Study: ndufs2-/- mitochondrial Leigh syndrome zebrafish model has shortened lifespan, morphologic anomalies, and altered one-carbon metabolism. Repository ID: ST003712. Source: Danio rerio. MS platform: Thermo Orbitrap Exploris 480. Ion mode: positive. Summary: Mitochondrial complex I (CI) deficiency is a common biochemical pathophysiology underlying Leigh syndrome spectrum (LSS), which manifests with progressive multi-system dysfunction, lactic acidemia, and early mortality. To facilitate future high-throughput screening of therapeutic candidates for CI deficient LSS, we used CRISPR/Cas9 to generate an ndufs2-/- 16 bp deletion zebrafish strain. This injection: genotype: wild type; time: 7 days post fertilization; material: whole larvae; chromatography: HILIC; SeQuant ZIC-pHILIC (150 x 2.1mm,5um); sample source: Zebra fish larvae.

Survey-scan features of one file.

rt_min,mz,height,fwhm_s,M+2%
0.69,212.096,7.9e6,4,4
0.69,122.081,3.9e6,17,16
0.71,212.096,8.2e6,14,4
0.71,210.134,2.2e6,13,-
0.71,171.113,1.5e6,16,-
0.79,385.274,2.2e6,6,-
0.81,637.306,5.1e7,10,7
0.81,695.359,1.3e7,10,6
0.83,654.332,2.7e7,10,8
0.86,473.265,1.2e7,24,-
0.86,792.591,1.0e7,4,-
0.86,453.168,6.5e6,10,9
0.86,786.601,5.6e6,4,-
0.86,89.619,3.5e6,7,-
0.86,437.194,3.5e6,9,-
0.86,387.194,2.7e6,17,-
0.86,610.185,2.1e6,10,29
0.86,355.285,2.1e6,16,-
0.86,531.275,2.0e6,9,-
0.88,415.212,5.9e7,16,3
0.88,432.239,2.0e7,9,3
0.88,836.524,4.1e6,24,14
0.88,281.139,3.1e6,16,-
0.88,399.251,1.8e6,9,-
0.88,862.633,1.5e6,20,-
0.90,878.570,2.2e7,20,12
0.90,788.617,1.5e7,7,11
0.90,854.571,6.2e6,21,24
0.90,766.575,5.0e6,21,11
0.90,828.554,2.7e6,20,18
0.90,874.597,1.5e6,21,-
0.90,762.544,1.5e6,20,-
0.93,760.586,1.8e8,24,10
0.93,806.570,1.4e8,21,11
0.93,780.555,3.4e7,23,7
0.93,834.602,3.1e7,21,12
0.93,782.570,2.5e7,21,20
0.93,758.570,2.3e7,24,6
0.93,832.586,1.8e7,21,-
0.93,792.591,1.6e7,19,11
0.93,786.602,1.0e7,17,-
0.93,852.555,9.1e6,20,-
0.93,84.510,7.2e6,22,-
0.93,820.586,6.6e6,21,8
0.93,89.619,5.4e6,19,-
0.93,790.575,5.3e6,21,-
0.93,748.528,4.8e6,31,-
0.93,830.570,4.5e6,21,-
0.93,793.558,3.9e6,31,-
0.93,804.555,3.8e6,21,30
0.93,84.622,3.4e6,11,-
0.93,822.602,3.2e6,21,24
0.93,809.579,2.9e6,20,-
0.93,900.613,2.8e6,20,22
0.93,768.591,2.7e6,20,-
0.93,744.555,2.7e6,24,-
0.93,89.731,2.6e6,20,-
0.93,818.639,2.3e6,30,-
0.93,744.591,2.2e6,21,-
0.93,818.607,2.1e6,20,-
0.93,756.554,2.0e6,20,-
0.93,718.575,1.8e6,20,-
0.93,776.560,1.8e6,26,-
0.93,796.586,1.5e6,21,-
0.93,820.623,1.5e6,20,-
0.95,734.570,2.0e7,26,10
0.95,732.554,1.9e7,24,8
0.95,746.570,1.1e7,24,19
0.95,774.602,5.3e6,24,18
0.95,706.539,5.3e6,24,-
0.95,772.586,2.6e6,20,-
0.95,764.560,2.6e6,20,-
0.95,864.624,1.8e6,30,-
0.95,746.607,1.7e6,24,-
0.95,84.510,1.6e6,23,-
0.95,794.571,1.6e6,24,-
0.98,372.348,1.6e6,19,-
1.02,707.542,2.2e6,24,-
1.02,818.570,1.5e6,21,-
1.05,720.554,3.8e6,30,-
1.09,228.196,2.4e6,17,-
1.12,764.523,7.9e6,30,12
1.12,836.544,7.9e6,21,11
1.12,741.591,3.6e6,23,-
1.12,880.513,2.6e6,24,-
1.12,749.532,2.5e6,31,-
1.12,627.535,2.1e6,14,-
1.12,766.540,1.9e6,23,-
1.12,710.513,1.6e6,14,-
1.12,778.539,1.6e6,24,-
1.14,703.575,2.5e7,21,8
1.14,497.344,1.6e7,6,-
1.14,792.555,7.4e6,31,-
1.14,708.497,5.6e6,21,-
1.14,184.074,3.3e6,43,-
1.14,564.360,3.1e6,20,-
1.14,608.386,2.6e6,20,-
1.14,721.586,2.4e6,20,-
1.14,428.374,2.2e6,26,-
1.14,367.285,1.5e6,21,-
